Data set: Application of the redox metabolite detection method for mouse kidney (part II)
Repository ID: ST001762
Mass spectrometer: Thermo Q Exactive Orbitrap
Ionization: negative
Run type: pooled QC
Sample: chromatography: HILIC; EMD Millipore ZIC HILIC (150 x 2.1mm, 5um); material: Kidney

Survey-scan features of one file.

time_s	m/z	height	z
1179	682.771	5.9e4	-
1179	563.801	4.8e4	-
1179	348.888	4.6e4	-
1179	213.186	3.8e4	-
1181	546.824	3.1e5	-
1181	266.929	1.9e5	-
1181	401.871	1.5e5	-
1181	306.922	1.5e5	-
1181	484.851	8.2e4	-
1181	629.787	8.0e4	-
1181	453.850	7.2e4	-
1181	424.853	7.0e4	-
1181	488.828	6.7e4	-
1181	412.886	6.5e4	-
1181	368.885	6.2e4	-
1181	591.786	5.3e4	-
1181	526.828	4.9e4	-
1181	137.036	4.8e4	-
1181	472.852	4.5e4	-
1181	250.920	4.3e4	-
1181	295.405	4.2e4	-
1181	515.831	3.9e4	-
1181	131.071	3.8e4	-
1181	601.800	3.8e4	-
1181	550.813	3.8e4	-
1182	311.891	1.8e5	-
1182	632.795	1.5e5	-
1182	401.370	9.9e4	-
1182	333.899	7.9e4	-
1182	606.780	6.3e4	-
1182	92.022	5.7e4	-
1182	332.901	5.0e4	-
1182	644.769	4.7e4	-
1182	421.850	4.5e4	-
1182	442.852	4.2e4	-
1182	611.802	4.0e4	-
1182	497.830	3.8e4	-
1184	417.855	2.0e5	-
1184	450.842	1.5e5	-
1184	478.858	1.1e5	-
